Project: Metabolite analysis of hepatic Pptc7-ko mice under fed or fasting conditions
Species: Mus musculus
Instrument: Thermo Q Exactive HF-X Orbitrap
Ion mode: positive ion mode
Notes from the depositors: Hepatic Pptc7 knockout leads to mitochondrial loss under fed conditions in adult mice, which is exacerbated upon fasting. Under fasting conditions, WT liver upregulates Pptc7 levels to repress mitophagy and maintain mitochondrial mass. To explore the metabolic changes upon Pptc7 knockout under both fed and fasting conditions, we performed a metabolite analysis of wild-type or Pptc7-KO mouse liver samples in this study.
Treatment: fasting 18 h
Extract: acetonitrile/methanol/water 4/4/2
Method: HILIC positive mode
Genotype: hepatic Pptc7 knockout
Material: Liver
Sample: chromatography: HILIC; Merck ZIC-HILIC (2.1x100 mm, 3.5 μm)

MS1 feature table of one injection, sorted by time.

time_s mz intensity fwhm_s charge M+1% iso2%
651 97.0288 9.7e5 4 - - -
651 809.0120 5.7e5 3 - - -
651 642.0936 4.2e5 2 - - -
651 150.0947 4.0e5 12 - - -
651 567.0620 3.3e5 4 - - -
651 227.0338 2.5e5 6 - - -
652 187.1076 3.1e6 6 1 10 -
652 189.0869 8.8e5 7 - - -
652 270.0641 4.3e5 4 - - -
652 345.1747 3.4e5 4 - - -
652 116.0345 3.2e5 7 - - -
652 150.0759 2.9e5 3 - - -
652 672.1043 2.4e5 4 - - -
653 175.0825 2.7e6 4 - - -
653 552.0626 1.7e6 4 1 19 -
653 85.0289 9.9e5 6 - - -
653 810.5059 8.2e5 5 1 46 27
653 148.5023 8.1e5 3 - - -
653 147.6207 8.0e5 2 - - -
653 226.0375 4.0e5 5 - - -
653 172.0604 3.5e5 5 - - -
653 304.1616 3.5e5 6 - - -
653 324.0590 2.5e5 3 - - -
653 315.1298 2.4e5 6 - - -
653 316.5401 2.4e5 10 - - -
653 243.1087 2.4e5 11 - - -
653 149.0575 1.5e6 6 - - -
653 249.1080 1.3e6 5 - - -
653 131.0340 8.0e5 5 - - -
653 80.0501 5.7e5 5 - - -
653 487.1165 3.8e5 3 - - -
653 131.0471 3.0e5 4 - - -
654 272.0797 3.8e5 4 - - -
654 74.0243 2.6e5 6 - - -
654 291.1548 1.3e6 6 1 13 -
654 154.1338 1.3e6 5 1 12 -
654 260.1603 8.9e5 5 1 15 -
654 99.0557 4.7e5 6 - - -
654 256.0928 4.2e5 5 - - -
654 294.1367 2.5e5 5 - - -
654 396.1402 2.5e5 3 - - -
654 337.0793 2.4e5 4 - - -
655 686.0981 3.2e6 3 1 28 7
655 88.0399 2.9e6 5 - - -
655 212.0950 2.9e6 8 1 14 4
655 172.0716 1.1e6 4 - - -
655 542.0685 6.3e5 4 - - -
655 171.0896 4.9e5 8 - - -
655 564.0505 3.9e5 4 - - -
655 174.0873 3.2e5 12 - - -
656 106.0866 2.0e6 16 - - -
656 257.0895 1.8e6 4 - - -
656 116.0709 1.7e6 9 - - -
656 138.0581 9.5e5 8 - - -
656 374.1291 4.2e5 3 - - -
656 109.0763 3.3e5 6 - - -
656 120.0478 2.9e5 8 - - -
656 180.0687 2.8e5 3 - - -
656 234.0872 2.1e6 5 1 14 -
656 148.0967 1.4e6 10 - - -
656 284.1257 1.2e6 4 1 12 -
656 332.5616 8.1e5 5 2 37 -
656 320.1702 4.0e5 4 - - -
657 111.0556 8.9e5 3 - - -
657 168.0767 6.8e5 11 - - -
657 132.0657 4.7e5 11 - - -
657 260.0529 4.6e5 5 - - -
657 214.1184 2.8e5 6 - - -
657 276.1188 2.4e5 5 - - -
657 160.1080 1.4e6 4 - - -
657 134.0812 1.2e6 11 - - -
657 298.0966 8.6e5 5 - - -
657 145.0608 5.4e5 5 - - -
657 392.1488 3.5e5 5 - - -
657 347.1893 3.0e5 4 - - -
657 174.9198 2.8e5 7 - - -
658 130.0863 1.4e6 6 1 9 -
658 559.1581 1.2e6 5 - - -
658 347.6458 7.3e5 4 - - -
658 637.1354 3.4e5 8 - - -
658 351.0591 3.3e5 5 - - -
658 347.1562 2.4e5 3 - - -
658 428.0451 4.2e5 5 - - -
658 386.0264 4.0e5 6 - - -
659 247.0937 2.9e6 8 - - -
659 717.1151 1.5e6 5 1 33 9
659 348.4901 8.3e5 5 - - -
659 288.2531 6.7e5 13 1 26 -
659 137.0588 4.0e5 7 - - -
659 108.0559 3.7e5 3 - - -
659 345.0705 3.3e5 4 - - -
659 97.0289 2.8e5 4 - - -
659 346.0550 2.7e5 5 - - -
660 219.0975 3.3e6 5 1 11 -
660 353.1119 3.1e6 4 1 13 -
660 427.0498 1.5e6 5 - - -
660 203.1025 1.2e6 6 - - -
660 335.0731 4.5e5 5 - - -
660 323.1442 4.2e5 5 - - -
660 755.0991 3.3e5 5 - - -
660 190.1073 3.0e5 8 - - -
660 76.0763 1.3e6 8 - - -
660 258.1094 3.8e5 7 - - -
660 289.1505 3.0e5 4 - - -
660 364.0652 2.5e5 7 - - -
661 266.0882 2.1e6 7 - - -
661 157.0743 1.2e6 5 - - -
661 243.1450 1.1e6 4 - - -
661 231.0685 8.0e5 4 - - -
661 401.2141 7.6e5 12 1 19 -
661 196.0968 3.5e5 6 - - -
661 100.0874 2.4e6 3 - - -
661 106.0866 2.1e6 4 1 5 -
661 164.0917 1.2e6 4 - - -
661 262.1284 1.0e6 5 1 18 -
661 721.5064 6.7e5 5 1 55 13
661 150.0584 4.9e5 4 - - -
661 95.0609 4.3e5 11 - - -
661 133.0319 3.8e5 4 - - -
661 724.5061 3.0e5 5 1 67 -
661 144.0768 3.0e5 4 - - -
661 146.0812 2.8e5 12 - - -
661 392.0339 2.5e5 6 - - -
661 152.0706 2.4e5 12 - - -
662 131.0816 3.3e6 4 1 7 -
662 104.0710 1.3e6 4 - - -
662 108.0560 1.2e6 4 - - -
662 178.1070 9.4e5 12 - - -
662 347.1803 6.8e5 5 - - -
662 266.1231 5.8e5 4 - - -
662 213.1232 3.9e5 13 - - -
662 460.2688 2.6e5 7 - - -
662 199.9990 2.5e5 11 - - -
662 360.1879 2.5e5 6 - - -
663 306.1293 2.5e6 4 1 11 -
663 504.0249 1.6e6 2 - - -
663 345.1055 5.2e5 4 - - -
663 230.2478 4.6e5 13 - - -
663 74.0607 4.6e5 53 - - -
663 144.9823 3.9e5 4 - - -
663 233.1496 3.2e5 4 - - -
663 263.1599 3.1e5 5 - - -
663 227.1025 2.9e5 6 - - -
663 370.1622 2.7e5 5 - - -
663 292.1388 8.3e5 4 - - -
663 186.0871 6.3e5 4 - - -
663 332.1453 5.5e5 4 - - -
663 422.1223 5.3e5 3 - - -
663 708.5116 5.3e5 3 1 33 -
663 324.1284 4.6e5 4 - - -
663 468.0192 4.3e5 4 - - -
663 229.1182 3.0e5 19 - - -
663 394.1277 2.7e5 3 - - -
664 631.1494 2.9e6 4 1 28 -
664 824.5221 1.9e6 4 1 64 20
664 112.0508 1.4e6 4 - - -
664 347.1555 9.2e5 4 - - -
664 653.1314 6.6e5 4 - - -
664 155.0814 3.9e5 7 - - -
664 346.0406 3.0e5 4 - - -
664 993.2232 2.7e5 3 - - -
664 76.0763 2.3e6 7 - - -
664 240.0532 1.0e6 5 - - -
664 178.0585 2.5e5 9 - - -
665 185.0920 3.0e6 5 - - -
665 184.0580 2.5e6 5 - - -
665 332.2066 8.8e5 5 - - -
665 538.0831 5.3e5 3 - - -
665 369.0609 4.2e5 11 - - -
665 541.0614 3.2e5 2 - - -
665 490.1403 3.0e5 5 - - -
665 260.1128 2.9e5 4 - - -
665 142.9386 2.6e5 6 - - -
665 346.1857 2.1e6 7 1 16 -
665 412.1632 1.2e6 6 1 22 -
665 376.1961 1.1e6 7 1 23 -
665 367.0656 9.1e5 11 - - -
665 752.4999 4.3e5 5 1 39 -
665 161.5715 4.1e5 5 - - -
665 124.0587 3.6e5 10 - - -
665 162.5828 3.4e5 6 - - -
665 202.1072 2.4e5 4 - - -
666 70.0658 1.9e6 5 - - -
666 177.1000 1.2e6 4 - - -
666 200.1030 6.9e5 5 - - -
666 114.0552 5.5e5 5 - - -
666 382.1520 5.5e5 6 - - -
666 216.0629 4.9e5 5 - - -
666 304.5192 3.6e5 5 - - -
666 160.0736 3.5e5 4 - - -
666 158.0922 2.9e5 7 - - -
667 163.0732 2.0e6 5 - - -
667 161.9407 1.2e6 4 - - -
667 115.0869 7.8e5 5 - - -
667 145.0496 6.4e5 6 - - -
667 133.0972 5.0e5 5 - - -
667 361.0911 4.0e5 3 - - -
667 333.7851 3.6e5 4 - - -
667 165.0837 2.8e5 5 - - -
667 186.0952 2.7e5 6 - - -
667 214.0586 1.9e6 3 - - -
667 206.0399 5.8e5 3 - - -
667 72.0450 5.8e5 4 - - -
667 141.0657 2.7e5 20 - - -
668 334.5821 5.8e5 5 - - -
668 303.1547 5.6e5 4 - - -
668 241.0494 4.5e5 5 - - -
668 276.1190 4.1e5 4 - - -
668 559.0942 3.4e5 4 - - -
669 132.0768 2.8e6 6 - - -
669 486.1117 2.3e6 3 - - -
669 191.0661 7.1e5 5 - - -
669 318.3001 2.5e5 20 - - -
669 173.0920 2.5e6 4 1 8 -
669 250.1105 2.3e6 4 1 12 -
669 88.0762 1.7e6 4 - - -
669 444.0312 1.4e6 4 - - -
669 82.0657 1.3e6 2 - - -
669 106.0866 1.0e6 6 - - -
669 810.1470 5.6e5 3 - - -
669 116.1072 5.0e5 5 - - -
669 233.0840 3.4e5 3 - - -
669 184.0902 2.5e5 2 - - -
669 146.0811 2.4e5 4 - - -
670 347.0246 1.6e6 5 1 12 -
670 590.0892 6.3e5 3 - - -
670 242.1149 3.8e5 5 - - -
670 117.7726 3.7e5 4 - - -
670 369.0066 3.3e5 4 - - -
670 97.0288 2.9e6 5 1 7 -
670 671.0606 2.0e6 4 1 21 -
670 119.0835 1.2e6 4 - - -
670 134.0811 1.2e6 5 - - -
670 189.0867 6.9e5 5 - - -
670 198.0890 6.4e5 4 - - -
670 342.0693 5.7e5 4 - - -
670 973.1139 5.3e5 2 - - -
670 118.4010 4.6e5 3 - - -
670 69.0341 4.3e5 4 - - -
670 213.0156 3.5e5 3 - - -
670 307.1319 3.5e5 4 - - -
670 271.1651 3.4e5 6 - - -
670 532.2904 3.3e5 3 - - -
670 708.5111 2.6e5 3 - - -
671 780.5321 2.4e6 4 1 59 18
671 304.1389 2.0e6 4 1 12 -
671 128.0706 1.6e6 4 - - -
671 244.0942 5.6e5 4 - - -
671 80.0501 4.9e5 5 - - -
671 135.0475 3.2e5 4 - - -
671 158.1175 2.7e5 4 - - -
672 729.0444 1.1e6 3 - - -
672 905.0768 6.5e5 4 - - -
672 290.1595 6.4e5 4 - - -
672 927.0570 4.7e5 2 - - -
672 742.1095 3.9e5 4 - - -
672 320.1700 3.8e5 3 - - -
672 144.9820 3.1e5 5 - - -
672 161.9814 1.0e6 2 - - -
672 176.1280 6.7e5 5 - - -
673 603.0234 2.6e6 4 1 16 -
673 422.0357 2.1e6 4 1 12 -
673 581.0413 1.1e6 4 - - -
673 133.0609 7.5e5 4 - - -
673 297.0480 6.5e5 4 - - -
673 625.0054 3.7e5 2 - - -
673 163.2504 2.6e5 2 - - -
673 752.0726 4.6e5 4 - - -
674 189.1231 2.4e6 5 - - -
674 240.0897 8.1e5 4 - - -
675 855.0658 3.2e6 3 1 24 -
675 161.6084 2.0e6 6 - - -
675 465.9928 4.3e5 3 - - -
675 339.0697 3.4e5 2 - - -
675 102.0917 2.0e6 8 - - -
675 877.0463 6.3e5 2 - - -
675 472.0012 3.3e5 4 - - -
676 83.0610 3.0e6 3 - - -
676 103.0394 2.3e6 8 - - -
676 162.6204 1.7e6 5 - - -
676 175.1076 4.4e5 5 - - -
676 525.1823 2.8e5 3 - - -
677 654.0607 3.0e6 4 1 18 -
677 776.0827 1.0e6 4 - - -
677 371.0360 7.9e5 4 - - -
677 162.2496 7.5e5 7 - - -
677 85.0289 5.2e5 11 - - -
677 164.1126 3.3e5 9 - - -
677 676.0418 2.9e5 3 - - -
678 162.6179 1.7e6 3 - - -
678 165.1194 7.1e5 7 - - -
678 161.0648 5.0e5 8 - - -
678 262.1031 4.5e5 7 - - -
678 697.1005 4.1e5 3 - - -
678 521.0678 8.0e5 3 - - -
678 543.0498 3.1e5 3 - - -
678 600.0493 2.5e5 4 - - -
679 98.9846 2.9e6 4 - - -
679 140.0107 2.6e6 4 - - -
679 192.0500 2.2e6 4 - - -
679 288.1439 1.9e6 13 1 13 -
679 195.0029 1.8e6 3 - - -
679 345.0344 1.3e6 3 - - -
679 161.9812 1.1e6 5 - - -
679 768.0800 8.8e5 4 1 27 -
679 622.0322 5.0e5 4 - - -
679 161.6098 4.6e5 6 - - -
679 216.9848 3.9e5 4 - - -
679 190.0475 3.6e5 3 - - -
679 276.1445 2.4e5 4 - - -
680 130.0499 2.0e6 4 - - -
680 132.0768 1.8e6 4 - - -
680 308.0909 1.3e6 5 - - -
680 247.0938 1.3e6 5 - - -
680 114.0916 9.0e5 12 - - -
680 284.0531 7.0e5 8 - - -
680 302.0633 6.9e5 4 - - -
680 270.1098 6.2e5 4 - - -
680 234.0873 5.0e5 3 - - -
680 161.0649 2.6e5 3 - - -
681 87.0446 3.0e6 4 - - -
681 203.1390 2.7e6 4 1 9 -
681 606.0846 2.1e6 4 1 18 -
681 176.1030 1.8e6 5 - - -
681 444.0317 1.5e6 4 1 13 -
681 160.0969 1.1e6 4 - - -
681 348.2014 1.1e6 4 1 24 -
681 282.1005 8.7e5 3 - - -
681 157.0607 6.1e5 4 - - -
681 348.1650 4.9e5 3 - - -
681 643.0920 3.6e5 4 - - -
681 744.0819 3.4e5 5 - - -
681 184.0902 3.2e5 4 - - -
681 178.1075 3.2e5 4 - - -
681 372.1782 3.0e5 4 - - -
681 134.0812 2.9e5 5 - - -
681 152.0706 2.5e6 4 1 10 -
681 238.0450 2.0e6 4 - - -
681 198.0526 1.3e6 4 - - -
681 266.1055 1.1e6 4 - - -
681 74.0971 1.0e6 31 - - -
681 304.1755 7.2e5 5 - - -
681 128.0707 5.1e5 4 - - -
681 186.0874 4.2e5 3 - - -
681 239.0314 3.9e5 4 - - -
681 252.1076 3.7e5 2 - - -
681 665.4599 3.3e5 18 - - -
681 628.0662 3.0e5 4 - - -
681 431.1188 2.6e5 3 - - -
682 364.1963 1.6e6 4 1 18 -
682 148.0968 1.4e6 4 - - -
682 172.0714 5.2e5 4 - - -
682 318.1908 3.9e5 17 - - -
683 276.1556 1.1e6 4 - - -
683 118.1229 7.4e5 38 - - -
683 405.0095 7.0e5 5 - - -
683 236.0951 5.8e5 4 - - -
683 422.0360 4.8e5 4 - - -
683 376.1966 2.4e5 11 - - -
683 535.0406 3.4e5 3 - - -
683 309.1294 3.0e5 8 - - -
684 655.1697 1.3e6 3 1 28 -
684 306.0757 5.8e5 4 - - -
684 289.8453 5.2e5 6 1 31 -
684 397.1025 4.3e5 6 - - -
684 378.2121 3.1e5 8 - - -
685 287.6553 3.0e5 5 - - -
685 292.6969 2.6e5 6 - - -
685 290.4803 1.9e6 6 1 14 -
685 258.1099 1.5e6 8 - - -
685 253.0682 3.7e5 4 - - -
685 318.3000 2.5e5 20 - - -
686 289.8353 1.6e6 5 1 10 -
686 368.1367 1.5e6 6 1 18 -
686 315.0582 1.3e6 3 - - -
686 664.1718 9.5e5 4 1 26 -
686 312.1410 9.5e5 4 - - -
686 231.0864 6.3e5 6 - - -
686 111.0444 3.7e5 6 - - -
686 199.9990 2.5e5 13 - - -
687 205.0529 1.4e6 6 - - -
687 85.0289 8.9e5 6 - - -
687 145.0495 7.0e5 6 - - -
687 272.0177 4.1e5 19 - - -
687 213.0758 3.7e5 8 - - -
687 263.0874 3.2e5 7 - - -
687 428.1756 2.7e5 3 - - -
687 206.0774 2.6e5 14 - - -
687 140.0018 4.4e5 17 - - -
688 225.2073 7.0e5 17 - - -
688 274.2738 6.8e5 34 - - -
688 304.1386 6.3e5 4 - - -
688 249.0716 1.1e6 4 1 8 -
688 222.0550 7.4e5 19 - - -
688 529.9857 7.1e5 7 - - -
688 144.9822 6.6e5 8 - - -
688 120.1022 4.6e5 21 - - -
688 570.9988 3.3e5 7 - - -
689 165.0509 1.2e6 17 1 13 -
689 74.0971 1.2e6 6 1 8 -
